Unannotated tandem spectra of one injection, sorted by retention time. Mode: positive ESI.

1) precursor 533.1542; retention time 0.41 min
M/Z  height
182.0328  19.6
191.0373  38.9
200.0439  24.3
261.0259  12.2
263.0592  18.2
272.0650  42.8
279.0361  8.1
281.0692  20.9
321.0484  14.5
332.0887  6.3
344.0849  9.6
353.0917  44.5
362.0958  100.0
363.0972  12.3

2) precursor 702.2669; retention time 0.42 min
M/Z  height
127.0386  3.1
145.0489  14.3
163.0597  41.2
263.0577  4.1
272.0654  8.7
281.0718  5.2
325.1129  18.5
326.1169  2.6
343.1225  6.4
344.0892  2.3
353.0914  13.4
362.0966  100.0
363.0979  8.2
365.1057  25.4

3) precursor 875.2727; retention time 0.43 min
M/Z  height
353.0915  2.7
362.0963  100.0
363.0977  6.7
533.1528  11.6
533.6547  5.8

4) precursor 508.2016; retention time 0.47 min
M/Z  height
103.0561  4.8
120.0812  100.0
121.0854  16.2
131.0536  4.0
145.0496  2.7
149.0596  5.1
163.0644  2.7
166.0860  97.0
167.0896  8.9
365.1033  10.4

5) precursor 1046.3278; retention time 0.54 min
M/Z  height
163.0606  8.3
325.1113  8.9
343.1268  4.5
362.0953  100.0
363.0980  6.1
365.1033  32.8
533.1529  38.1
533.6525  18.3
534.1599  10.5
534.6666  2.3

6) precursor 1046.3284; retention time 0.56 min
M/Z  height
163.0601  11.6
325.1132  11.2
343.1183  6.0
360.1543  2.7
362.0959  100.0
363.1011  10.7
365.1067  29.3
366.0999  2.2
533.1540  51.6
533.6574  20.0
534.1528  8.7
702.2186  2.4
704.7147  3.4

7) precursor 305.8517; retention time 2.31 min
M/Z  height
130.0859  19.6
138.0609  10.7
167.1155  7.7
169.1325  7.9
172.1123  9.3
180.0777  6.4
185.1060  8.6
197.1031  100.0
198.1086  23.2
214.1292  46.3
215.1325  7.7
233.1528  8.3
260.1940  8.7
285.2012  20.1

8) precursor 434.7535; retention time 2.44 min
M/Z  height
101.0710  19.5
169.1331  22.9
200.1033  34.2
201.0852  33.3
205.1424  17.6
209.0895  13.7
251.1133  25.4
267.1519  15.9
268.1402  40.8
285.1671  18.0
356.2011  66.9
410.2499  17.7
427.2794  100.0
428.2805  19.9

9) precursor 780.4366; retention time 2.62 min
M/Z  height
241.1467  3.5
268.1436  6.3
279.0900  5.2
301.0729  8.7
322.1458  12.0
323.0516  3.7
343.1960  18.7
369.4234  5.0
475.5323  3.5
585.4744  3.7
622.0241  5.2
652.3725  6.0
763.4061  3.5
780.4330  100.0

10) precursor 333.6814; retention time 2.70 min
M/Z  height
110.0717  92.5
159.1106  12.7
162.0663  20.0
165.0767  13.4
179.0923  10.8
190.0615  24.2
207.0869  100.0
208.0932  12.3
224.1130  21.9
234.0958  11.5
235.0812  57.1
252.1081  98.1
253.1110  18.3
331.1504  24.8

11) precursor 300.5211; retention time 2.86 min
M/Z  height
84.0820  5.7
127.0843  4.9
130.0853  10.8
138.0593  10.2
147.1150  13.8
155.0837  7.1
172.1064  6.7
180.0745  5.5
197.1033  100.0
198.1065  7.9
214.1293  53.7
215.1310  6.9
260.1973  7.3
285.1999  13.9

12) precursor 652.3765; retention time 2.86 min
M/Z  height
215.1388  12.2
216.1406  5.6
240.1473  4.2
268.1378  10.7
294.1572  3.2
311.1827  3.8
322.1541  5.8
339.1757  3.6
393.2249  4.1
394.2220  2.8
410.2510  3.9
438.2569  5.2
553.3065  10.6
652.3765  100.0

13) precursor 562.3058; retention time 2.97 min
M/Z  height
132.1026  10.9
142.1243  6.3
187.1437  100.0
188.1454  8.2
189.0833  8.5
199.0698  9.7
215.1377  38.8
217.0791  11.2
219.1306  10.7
266.1444  5.3
312.1533  5.5
330.1653  14.7
344.1815  5.4
348.1776  15.1

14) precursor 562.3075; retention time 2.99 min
M/Z  height
126.0540  4.0
132.1032  4.5
187.1440  100.0
189.0871  9.7
199.0710  9.6
215.1383  23.8
217.0783  7.7
219.1333  13.1
226.1204  3.5
243.1328  7.6
312.1535  5.1
330.1645  11.6
344.1823  11.8
348.1730  8.2

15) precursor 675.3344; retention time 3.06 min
M/Z  height
129.0994  10.3
199.1092  27.0
209.0913  10.7
227.1055  16.2
233.1259  50.4
234.1363  8.7
239.1028  35.4
261.1264  14.6
294.1768  12.1
336.1564  100.0
337.1576  13.2
437.2444  10.0
449.2421  14.5
675.3362  6.8

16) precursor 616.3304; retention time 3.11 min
M/Z  height
132.0755  3.2
181.0973  9.1
199.1086  14.1
209.0911  14.1
226.0826  4.4
227.1016  13.5
243.1080  9.3
279.1335  100.0
280.1377  11.3
294.1798  6.0
322.1750  4.5
340.1848  4.9
372.1529  8.6
392.2181  3.9

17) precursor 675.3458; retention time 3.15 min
M/Z  height
115.0865  5.8
177.1009  8.9
198.1220  10.6
205.0969  9.1
226.1182  54.3
227.0655  5.1
227.1223  8.2
243.1086  9.8
244.0931  11.6
261.1183  16.0
318.1812  4.9
341.1461  18.4
358.1716  100.0
359.1764  16.1

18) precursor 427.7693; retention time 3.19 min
M/Z  height
119.0514  5.5
120.0792  4.4
129.0995  4.0
136.0759  48.4
137.0778  5.5
147.0434  7.3
166.0836  3.3
171.1136  2.6
217.1279  3.2
233.1268  8.7
261.1235  7.7
263.1393  100.0
264.1404  16.8
265.1516  2.8

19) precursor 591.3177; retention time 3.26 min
M/Z  height
110.0713  52.9
119.0800  30.5
183.1105  27.5
183.1496  48.7
211.1452  47.4
215.1377  100.0
228.1326  25.8
229.1510  32.2
230.1121  44.4
252.1082  53.7
266.1247  25.4
282.1871  25.1
448.2280  32.6
464.2258  27.7

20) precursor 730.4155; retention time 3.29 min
M/Z  height
166.0532  20.0
183.1476  9.9
199.1802  9.5
211.1450  11.7
227.1769  9.6
279.1363  25.4
339.2029  6.0
355.2326  13.7
376.1892  100.0
377.1939  19.4
486.2363  10.0
487.2281  5.9
504.2455  8.9
730.4138  15.1

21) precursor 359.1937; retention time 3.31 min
M/Z  height
136.0755  46.5
165.0555  17.2
181.0982  11.5
182.0801  11.6
183.1478  65.1
184.1487  9.3
199.1068  10.1
201.1233  100.0
209.0901  11.3
211.1430  13.3
229.1180  95.9
230.1206  13.4
279.1310  15.6
326.1721  10.5

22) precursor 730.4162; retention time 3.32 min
M/Z  height
101.0751  10.0
166.0525  25.9
183.1488  18.9
199.1783  11.5
211.1443  11.1
215.1378  5.9
279.1356  29.2
339.2023  7.8
355.2327  9.8
376.1886  100.0
377.2004  10.1
378.1902  6.0
511.2484  5.7
730.4186  9.4

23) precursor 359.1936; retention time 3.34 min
M/Z  height
102.0562  15.8
136.0757  29.2
147.0442  11.6
165.0545  26.2
181.0976  9.9
182.0789  8.3
183.1494  55.1
184.1524  13.0
199.1053  13.1
201.1216  68.9
209.0923  14.3
229.1179  100.0
279.1342  20.4
326.1693  10.0

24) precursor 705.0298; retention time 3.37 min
M/Z  height
171.1483  3.4
183.1454  5.3
185.0920  3.3
199.1410  3.4
226.1219  3.4
229.1542  100.0
230.1589  12.7
275.1511  4.2
314.1327  2.7
529.2754  6.2
529.7821  2.6
546.2703  2.9
685.8435  5.2
686.3459  2.7

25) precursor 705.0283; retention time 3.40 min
M/Z  height
129.1019  7.0
147.1141  3.5
169.1307  11.8
171.1490  10.6
183.1476  8.6
197.1248  4.6
198.1280  3.5
199.1438  11.9
226.1158  8.3
226.1524  3.2
227.1025  7.9
229.1533  100.0
230.1589  13.0
685.8538  4.6

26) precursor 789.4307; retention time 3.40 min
M/Z  height
169.1319  33.7
171.1497  63.4
197.1289  25.1
198.1227  22.3
199.1434  100.0
200.1445  21.5
211.1450  25.1
226.1189  73.8
226.1502  17.4
227.1026  16.6
227.1195  17.2
312.2261  23.4
340.1873  16.7
662.5938  14.4

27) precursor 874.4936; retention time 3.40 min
M/Z  height
169.1347  44.0
171.1479  78.6
197.1293  33.3
198.1263  27.9
199.1417  100.0
200.1451  17.7
211.1439  26.1
226.1181  68.1
226.1543  15.2
312.2267  29.5
747.6553  18.8
796.6827  26.3
796.9335  14.0
825.2072  24.1

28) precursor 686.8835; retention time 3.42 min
M/Z  height
119.0817  55.1
183.1491  55.9
195.0766  36.9
211.1442  48.0
230.1136  100.0
252.1084  29.0
282.1810  36.7
365.2059  45.6
413.7321  21.9
448.2310  33.9
519.2691  19.9
572.3296  37.3
572.8313  21.6
615.3625  18.9

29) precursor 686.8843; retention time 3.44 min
M/Z  height
110.0714  24.0
119.0814  65.6
183.1494  74.0
195.0768  42.5
211.1446  56.9
230.1136  100.0
252.1094  36.5
282.1816  43.9
334.1878  22.1
365.2059  45.6
365.7068  21.3
413.7325  25.2
448.2325  35.4
572.3304  34.1

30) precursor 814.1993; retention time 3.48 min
M/Z  height
115.0853  22.3
169.1325  71.6
171.1489  80.6
197.1252  36.5
198.1243  44.0
199.1435  99.7
200.1439  19.2
211.1466  23.3
226.1193  100.0
226.1530  22.4
227.1069  30.4
229.1569  19.0
312.2276  41.8
340.1878  21.5

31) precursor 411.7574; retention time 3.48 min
M/Z  height
86.0987  8.1
181.0959  12.9
183.1491  100.0
185.1261  7.9
187.1065  49.2
199.1805  12.6
209.0915  14.4
211.1435  63.1
227.1763  12.8
282.1822  42.0
283.1821  7.3
298.1432  6.8
299.2063  11.6
410.2393  13.8

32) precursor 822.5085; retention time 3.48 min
M/Z  height
183.1488  22.0
187.1071  22.7
211.1452  37.4
282.1805  45.9
299.2077  21.8
324.2280  20.0
410.2398  100.0
411.2415  24.3
508.3477  23.3
523.3235  27.3
596.3369  55.4
636.4100  69.2
637.4130  23.9
822.5078  21.8

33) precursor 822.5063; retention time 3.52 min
M/Z  height
183.1510  35.6
187.1072  17.0
211.1454  24.7
263.1392  19.0
282.1793  27.1
297.1536  21.0
315.1640  22.3
410.2411  100.0
411.2403  23.7
508.3488  29.5
596.3372  37.1
636.4038  46.9
637.4086  18.0
822.5086  29.9

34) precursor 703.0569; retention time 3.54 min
M/Z  height
129.1011  27.3
169.1333  25.5
171.1490  56.9
183.1482  40.0
197.1248  28.1
199.1451  52.8
211.1447  61.9
219.1479  24.6
226.1197  78.2
226.1578  36.6
227.1043  66.5
229.1550  100.0
230.1576  29.0
659.3672  31.0

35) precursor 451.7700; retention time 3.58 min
M/Z  height
129.1020  38.3
157.0956  18.2
171.1116  15.9
181.0963  24.1
185.0923  16.3
199.1073  13.7
242.1848  15.5
244.1293  11.6
263.1388  100.0
264.1405  14.2
268.1285  33.6
286.1393  20.3
312.1912  9.9
329.2184  13.3

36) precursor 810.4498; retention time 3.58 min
M/Z  height
169.1325  43.8
171.1478  67.6
197.1292  26.3
198.1224  38.0
199.1438  100.0
211.1419  21.3
215.1393  29.3
226.1172  62.6
226.1500  17.9
227.1046  28.9
312.2267  26.1
340.1852  14.1
683.3638  14.3
732.1419  16.6

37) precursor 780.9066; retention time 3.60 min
M/Z  height
120.0796  10.8
198.1218  12.5
226.1181  38.9
229.1546  100.0
230.1564  10.5
354.1789  10.1
437.2342  7.8
454.2674  11.7
460.2189  11.9
467.2621  7.3
485.2721  9.5
648.3359  18.5
649.3430  7.4
780.9125  8.7

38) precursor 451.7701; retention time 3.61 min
M/Z  height
129.1022  37.8
157.0966  19.2
171.1115  17.3
181.0960  22.8
185.0914  21.9
199.1074  20.1
242.1856  19.7
244.1293  12.1
263.1384  100.0
264.1407  16.3
268.1287  41.8
286.1389  20.8
294.1790  11.0
329.2166  13.5

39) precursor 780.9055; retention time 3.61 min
M/Z  height
181.0961  15.4
183.1503  14.2
198.1217  19.4
211.1429  14.0
226.1201  40.7
228.1364  15.5
229.1533  100.0
230.1552  16.9
252.1084  12.7
263.1385  40.9
454.2651  16.4
470.7479  19.6
648.3408  16.1
676.3875  13.4

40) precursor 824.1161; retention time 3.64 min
M/Z  height
115.0849  12.5
169.1342  24.5
171.1481  29.2
197.1283  18.9
198.1248  21.6
199.1440  69.2
211.1453  13.6
226.1189  100.0
227.1203  15.1
312.2260  21.1
341.1828  73.9
342.1859  18.0
369.1931  22.8
757.7373  13.4

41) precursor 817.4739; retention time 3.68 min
M/Z  height
183.1501  65.0
185.1646  33.1
211.1421  32.9
213.1582  36.8
226.1185  43.0
310.2112  49.9
354.1763  34.3
606.3294  100.0
606.8259  71.8
660.3468  69.9
661.3477  28.4
711.3945  51.7
711.8974  45.3
759.4133  25.6

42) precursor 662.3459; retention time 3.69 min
M/Z  height
157.0939  13.5
185.0887  24.9
242.1084  10.9
250.1125  11.7
263.1338  64.6
264.1380  10.4
268.1238  100.0
269.1277  18.0
286.1345  61.0
287.1387  9.8
353.2115  9.3
371.2209  19.4
381.2065  29.6
399.2161  21.4

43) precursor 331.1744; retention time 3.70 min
M/Z  height
120.0794  69.5
157.0953  100.0
166.0796  15.0
171.1098  26.7
181.0942  61.1
185.0883  95.4
187.1388  15.5
194.0856  17.8
199.1039  27.4
242.1090  22.4
250.1164  37.4
268.1204  55.9
269.1268  22.9
286.1349  21.9

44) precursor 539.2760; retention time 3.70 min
M/Z  height
136.0733  23.1
137.0765  2.8
185.1604  2.1
217.1315  3.5
233.1264  2.5
249.1551  11.8
250.1576  2.8
263.1332  100.0
264.1368  14.2
285.0667  2.2
426.1930  4.2

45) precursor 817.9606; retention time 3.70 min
M/Z  height
183.1433  48.3
185.1620  53.9
211.1398  42.1
213.1557  92.4
226.1154  62.4
310.2041  100.0
354.1682  39.5
552.3061  41.1
606.3171  96.0
606.8179  94.8
660.3301  77.4
711.3839  63.5
711.8821  40.8
712.3892  32.0

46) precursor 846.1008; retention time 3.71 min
M/Z  height
169.1271  83.2
183.1433  72.8
197.1208  67.0
205.1114  72.2
211.1361  72.7
228.1259  84.5
252.1000  64.9
280.1567  93.8
365.1928  58.9
448.2140  83.3
572.3093  89.0
691.3295  72.9
729.3785  88.6
804.4102  100.0

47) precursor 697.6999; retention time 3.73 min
M/Z  height
129.0965  29.3
169.1278  57.6
171.1432  70.9
197.1218  39.4
198.1170  34.1
199.1373  100.0
200.1393  19.9
226.1106  81.1
226.1467  32.7
227.0956  42.2
340.1769  32.3
631.6584  20.4
659.3533  58.0
660.3480  19.4

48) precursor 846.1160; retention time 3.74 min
M/Z  height
169.1306  95.3
183.1456  94.0
197.1240  67.8
205.1141  83.9
211.1396  80.6
228.1314  73.4
252.1046  74.8
280.1607  96.6
448.2225  90.5
532.7709  68.8
572.3184  76.9
691.3419  92.6
729.3958  68.2
804.4211  100.0

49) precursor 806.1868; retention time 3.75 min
M/Z  height
169.1304  45.5
171.1455  61.8
197.1259  38.3
198.1195  36.8
199.1401  98.2
200.1417  15.3
215.1363  20.4
226.1154  100.0
227.0998  45.8
312.2233  26.0
340.1798  29.6
600.2590  19.2
699.3184  16.2
756.6475  14.6

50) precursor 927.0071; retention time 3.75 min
M/Z  height
226.1149  20.6
227.1080  5.1
323.1675  20.5
324.1670  3.3
341.1774  12.4
356.1841  5.5
436.2490  12.5
437.2502  5.4
438.2272  100.0
439.2286  21.5
440.2359  5.8
458.2538  5.9
624.3575  4.6
791.4246  10.4

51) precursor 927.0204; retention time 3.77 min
M/Z  height
226.1183  29.9
227.1039  6.6
257.1247  5.1
323.1700  24.8
341.1814  12.6
356.1933  5.4
436.2548  14.1
438.2336  100.0
439.2374  27.1
440.2429  6.9
458.2588  6.8
511.2847  5.2
624.3669  5.3
791.4416  9.0

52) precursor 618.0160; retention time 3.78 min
M/Z  height
183.1479  26.7
198.1253  15.1
226.1193  100.0
257.1223  17.3
309.1526  12.2
323.1695  35.6
327.1636  15.3
356.1919  32.3
436.2550  17.6
438.2331  40.5
477.9868  12.8
511.2835  14.5
540.0103  35.6
581.2988  17.3

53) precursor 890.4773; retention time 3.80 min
M/Z  height
136.0768  6.8
215.1382  100.0
216.1416  13.5
226.1186  8.5
243.1084  28.5
263.1388  20.8
372.1515  21.8
378.2040  21.3
379.2038  9.2
485.2358  13.8
577.3102  7.5
598.3195  9.6
644.8372  8.7
782.9113  10.7

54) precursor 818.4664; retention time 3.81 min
M/Z  height
169.1331  30.0
171.1498  41.9
183.1500  28.4
198.1241  36.5
199.1431  83.0
211.1422  21.7
226.1189  100.0
283.1232  19.1
340.1877  26.2
384.1897  22.7
401.2147  58.9
552.3137  21.9
661.3235  23.3
714.7088  20.2

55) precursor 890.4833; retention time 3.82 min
M/Z  height
169.1334  8.6
199.1463  11.1
215.1399  100.0
216.1434  12.0
226.0828  7.7
226.1194  12.7
243.1085  24.0
263.1398  23.4
355.1304  7.8
372.1526  20.3
378.2041  20.9
379.2045  9.8
485.2383  15.3
598.3228  9.3

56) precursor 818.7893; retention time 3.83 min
M/Z  height
169.1349  26.6
171.1503  55.8
197.1299  16.9
198.1246  22.5
199.1439  100.0
200.1452  14.4
211.1458  18.7
226.1197  76.1
227.1060  17.4
310.2157  14.0
312.2315  15.5
340.1922  19.8
714.7159  13.5
740.4308  16.0

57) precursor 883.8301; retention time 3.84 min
M/Z  height
136.0754  63.9
169.1334  62.2
199.1804  100.0
205.1167  86.9
211.1461  60.3
252.1121  64.2
263.1418  55.8
280.1703  55.3
282.1824  68.8
298.1783  64.1
448.2354  72.6
572.3295  63.1
753.4107  57.8
862.4830  55.9

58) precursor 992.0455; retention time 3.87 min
M/Z  height
195.1127  5.5
226.1188  17.5
227.1035  7.6
260.1077  5.3
323.1760  20.8
341.1837  12.5
388.1647  18.0
436.2587  10.7
438.2373  100.0
439.2413  24.7
440.2426  5.5
487.2405  9.4
721.4267  6.1
922.4986  5.4

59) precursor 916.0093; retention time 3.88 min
M/Z  height
183.1501  10.9
198.1216  6.9
226.1177  49.5
327.1650  5.9
328.1475  6.3
345.1757  100.0
346.1801  18.7
436.2539  9.4
438.2345  11.0
555.3088  7.9
696.4080  5.6
697.3659  7.7
780.4227  10.3
781.4205  5.4

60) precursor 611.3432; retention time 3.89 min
M/Z  height
115.0849  32.1
129.1019  21.9
181.0972  19.7
183.1487  39.0
198.1209  28.0
199.1079  28.4
199.1816  37.2
211.1434  43.6
226.1180  100.0
227.1029  40.5
268.1659  26.5
282.1817  20.9
345.1766  23.4
436.2554  32.3

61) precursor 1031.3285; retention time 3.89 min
M/Z  height
169.1331  43.1
171.1487  49.2
197.1282  20.8
198.1250  14.9
199.1438  100.0
200.1444  18.8
226.1177  50.7
263.1379  56.6
264.1398  23.6
312.2264  39.6
409.2823  23.5
508.3470  15.3
953.7861  14.2
1028.0503  17.1

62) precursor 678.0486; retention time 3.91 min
M/Z  height
183.1490  26.2
185.1652  23.0
198.1237  18.4
199.1793  26.5
203.1375  20.1
211.1428  31.1
226.1183  100.0
227.1758  20.8
327.1652  23.6
355.2339  16.0
358.1819  17.9
436.2548  17.7
529.2971  15.5
614.2972  20.0

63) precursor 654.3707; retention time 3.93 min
M/Z  height
101.0711  14.3
183.1493  23.2
198.1247  20.3
199.1790  18.8
226.1181  100.0
227.1213  16.1
227.1746  14.0
233.1486  18.3
327.1657  17.7
358.1797  16.6
436.2546  22.3
458.2590  31.0
486.2371  16.3
614.2983  22.5

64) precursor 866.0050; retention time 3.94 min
M/Z  height
147.0751  9.5
198.1248  13.0
226.1194  56.4
272.1754  9.7
300.1712  21.0
355.1624  14.0
369.1931  26.1
372.1880  100.0
373.1874  17.7
387.2006  16.5
468.2636  13.4
582.3254  10.1
648.4474  10.1
663.4135  12.2

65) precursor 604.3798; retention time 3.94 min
M/Z  height
101.0727  13.7
169.1323  13.3
245.1862  29.2
277.1678  14.4
325.1856  21.8
326.1973  20.5
376.2246  13.5
390.2318  79.0
390.7333  43.9
425.7458  79.2
426.2486  24.3
426.7491  13.5
455.2736  100.0
456.2757  23.0

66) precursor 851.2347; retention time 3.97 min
M/Z  height
197.1308  26.8
198.1241  36.5
199.1804  36.2
211.1441  30.0
226.1179  100.0
227.1017  23.9
263.1376  36.7
268.1676  22.9
367.2331  22.8
410.2419  40.7
677.3923  22.1
697.3571  23.9
776.4706  45.0
777.4769  23.2

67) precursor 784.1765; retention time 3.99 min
M/Z  height
110.0713  35.3
136.0752  40.9
183.1493  51.9
205.1181  54.7
211.1440  41.5
226.0816  41.8
243.1080  99.0
252.1085  40.7
280.1649  65.0
282.1810  37.5
372.1508  100.0
448.2311  46.3
485.2339  47.2
729.4047  45.8

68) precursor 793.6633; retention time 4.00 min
M/Z  height
110.0708  42.5
132.0760  48.0
183.1486  30.6
199.1813  30.3
205.1170  33.6
226.0836  43.4
227.1736  28.4
243.1061  100.0
296.0871  37.2
355.1266  31.7
372.1520  59.0
373.1575  21.1
448.2308  21.0
485.2348  25.2

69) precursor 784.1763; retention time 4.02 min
M/Z  height
110.0721  47.1
136.0756  45.1
183.1483  70.1
197.1276  48.2
205.1195  39.6
211.1436  48.8
230.1149  39.4
243.1097  100.0
252.1080  62.2
280.1656  74.4
372.1486  75.0
485.2382  40.8
701.8763  41.9
729.4020  44.2

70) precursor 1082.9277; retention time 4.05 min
M/Z  height
280.1646  57.6
415.2529  48.9
426.2341  78.9
485.2350  70.6
572.3264  68.1
598.3230  52.8
729.4018  50.4
784.9421  90.8
785.4440  66.2
839.4459  55.8
839.9517  53.3
862.4783  100.0
863.4821  48.0
1082.9305  49.1

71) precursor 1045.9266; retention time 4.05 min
M/Z  height
218.1129  30.8
226.1183  37.2
300.1698  31.8
325.1880  19.9
354.1766  49.5
369.1927  27.6
387.2017  28.6
414.2349  100.0
415.2360  25.8
453.2451  38.3
468.2604  30.3
552.3140  27.4
955.5679  19.5
956.0636  30.1

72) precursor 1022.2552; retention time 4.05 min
M/Z  height
147.0765  16.9
197.1264  18.9
226.1173  34.0
300.1695  28.4
343.1962  100.0
354.1761  52.7
369.1917  26.5
387.2007  29.0
453.2443  29.1
468.2596  39.4
552.3159  30.0
873.5538  15.5
955.5663  16.1
956.0686  22.5

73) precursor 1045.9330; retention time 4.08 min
M/Z  height
218.1125  31.6
226.1181  41.0
300.1701  34.8
325.1875  21.9
354.1769  48.3
369.1923  34.3
387.2024  23.3
414.2347  100.0
453.2459  39.7
468.2599  35.5
552.3109  26.4
613.3345  20.2
955.5543  22.1
956.0660  20.0

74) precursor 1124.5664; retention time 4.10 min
M/Z  height
261.1230  6.3
279.1335  47.3
344.1978  8.0
408.1921  10.6
473.2397  13.1
489.2700  12.7
507.2596  10.1
618.3111  5.9
636.3033  33.3
637.3051  11.2
733.3518  5.5
846.4394  34.1
847.4439  14.1
1124.5665  100.0

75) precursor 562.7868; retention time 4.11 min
M/Z  height
120.0818  14.8
136.0748  12.4
183.1485  7.9
217.1335  26.0
219.1486  8.0
233.1276  26.7
245.1280  33.8
261.1227  32.4
279.1335  100.0
280.1365  16.9
344.1953  17.0
408.1900  21.2
473.2371  18.7
479.2641  10.4

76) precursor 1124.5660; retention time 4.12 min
M/Z  height
279.1341  45.0
344.1965  8.0
408.1927  9.1
473.2409  13.6
489.2699  12.2
507.2623  10.4
608.3071  6.8
618.3114  6.6
636.3024  34.9
637.3074  9.7
818.4438  7.7
846.4387  31.3
847.4408  15.1
1124.5647  100.0

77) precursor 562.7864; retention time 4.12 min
M/Z  height
120.0819  13.0
136.0758  15.3
217.1335  30.3
219.1488  10.7
233.1279  27.5
245.1279  40.5
261.1236  32.0
279.1338  100.0
280.1378  19.1
344.1964  14.8
408.1947  24.3
473.2364  16.8
479.2654  8.5
507.2568  12.7

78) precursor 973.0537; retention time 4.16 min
M/Z  height
198.1219  9.9
226.1177  54.4
227.1229  8.0
327.1678  15.5
355.2299  6.3
436.2585  8.8
440.2489  9.8
441.2364  9.1
458.2603  100.0
459.2623  22.4
668.3991  9.6
697.3673  10.4
893.5110  12.7
894.5089  7.8

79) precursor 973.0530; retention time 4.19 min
M/Z  height
198.1223  12.0
226.1191  50.0
227.1231  11.9
323.1731  7.9
327.1648  23.3
422.2439  8.0
440.2513  15.5
441.2381  7.6
458.2605  100.0
459.2637  26.2
470.2446  7.7
696.4124  7.7
697.3691  11.1
893.5157  20.3

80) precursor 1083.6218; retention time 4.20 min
M/Z  height
226.1173  33.3
300.1690  34.5
325.1837  27.1
354.1752  51.7
369.1890  42.5
387.1993  35.4
453.2422  42.9
468.2565  37.8
527.3144  100.0
528.3183  26.1
552.3094  26.7
669.8716  19.3
955.5568  25.2
956.0618  30.2

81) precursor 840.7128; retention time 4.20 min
M/Z  height
169.1312  64.7
199.1782  100.0
205.1174  64.5
211.1408  42.7
226.1161  58.1
227.1724  62.6
243.1093  45.9
280.1627  89.3
282.1800  49.5
365.2057  39.3
448.2242  45.7
519.2642  40.1
598.3143  49.8
729.4081  48.7

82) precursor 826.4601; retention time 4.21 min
M/Z  height
169.0952  52.0
169.1320  35.5
177.1001  28.5
198.1220  34.4
211.1425  34.8
226.1161  100.0
227.1010  34.8
268.1632  70.4
340.1595  40.7
367.2317  46.9
410.2361  36.3
453.2428  36.7
480.3141  26.4
566.3251  45.1

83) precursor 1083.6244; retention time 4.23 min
M/Z  height
226.1174  34.1
300.1689  22.7
325.1843  32.8
354.1735  40.7
369.1902  24.1
387.1978  20.3
396.2217  18.4
453.2450  37.8
468.2569  30.0
527.3167  100.0
528.3167  22.6
552.3103  23.1
955.5522  24.6
956.0612  17.9

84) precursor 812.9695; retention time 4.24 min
M/Z  height
169.1312  23.9
183.1484  29.3
197.1260  23.7
198.1235  34.6
211.1425  24.4
226.1176  100.0
226.1544  25.1
227.1023  28.5
243.1424  25.2
272.1743  27.3
300.1674  22.3
354.1742  42.7
453.2414  25.9
468.2606  22.3

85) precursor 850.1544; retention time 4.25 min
M/Z  height
183.1495  18.3
198.1238  10.8
226.1189  65.0
323.1723  35.9
327.1673  13.1
341.1832  14.0
355.2344  11.7
436.2568  12.8
438.2361  100.0
439.2389  22.7
440.2490  10.6
511.2882  17.1
624.3729  17.2
697.3726  11.2

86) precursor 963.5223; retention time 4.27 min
M/Z  height
226.1191  32.9
227.1058  7.3
323.1721  29.2
341.1857  8.7
401.2144  7.9
436.2552  19.0
438.2356  100.0
439.2421  25.7
440.2480  6.1
486.2408  6.2
511.2890  11.9
614.2982  11.0
624.3732  9.3
713.3674  13.4

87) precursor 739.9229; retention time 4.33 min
M/Z  height
183.1490  8.0
187.1076  100.0
188.1102  7.9
205.0970  10.2
211.1439  12.5
226.1185  16.5
282.1804  9.3
297.1559  8.9
340.1615  26.3
410.2402  15.8
425.2518  7.9
453.2461  25.1
566.3281  17.6
596.3397  8.9

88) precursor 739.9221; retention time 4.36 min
M/Z  height
183.1480  11.2
187.1076  100.0
188.1108  10.0
205.0957  11.6
209.0923  9.7
211.1434  14.3
226.1182  14.8
282.1814  11.4
297.1573  9.9
340.1609  28.8
410.2399  19.4
425.2494  9.8
453.2465  27.7
566.3289  17.3

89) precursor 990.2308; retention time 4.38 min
M/Z  height
215.1382  100.0
216.1405  13.1
226.1175  8.6
263.1383  6.9
268.1652  5.1
378.2011  19.4
379.2032  7.0
425.7464  11.3
426.2496  4.2
453.2449  4.2
455.2719  6.4
482.2882  5.7
577.3098  4.0
740.3707  5.5

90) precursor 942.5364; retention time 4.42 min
M/Z  height
169.1326  30.7
183.1488  41.2
197.1272  27.3
198.1238  28.9
211.1434  57.2
215.1379  65.3
226.1182  100.0
229.1183  29.6
268.1641  43.8
282.1807  38.3
340.1602  28.7
367.2322  28.4
410.2397  50.3
439.2536  27.2

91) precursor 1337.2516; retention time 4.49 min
M/Z  height
183.1493  44.3
211.1436  44.1
226.1163  44.1
339.2035  30.6
354.1766  24.7
453.2459  36.5
467.2618  36.3
552.3136  40.3
566.3273  68.7
665.3929  45.1
666.3984  33.6
862.4704  40.1
1100.6013  32.7
1337.2544  100.0

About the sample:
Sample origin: Homo sapiens
Acquired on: maXis
Study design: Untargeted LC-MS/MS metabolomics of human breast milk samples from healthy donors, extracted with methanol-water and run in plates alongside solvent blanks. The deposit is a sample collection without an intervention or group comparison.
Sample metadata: extract: methanol-water (4:1); method: positive ESI, C18 RP-UPLC, maXis Impact, 5 uL injection; clinical group: healthy; material: breast milk
Repository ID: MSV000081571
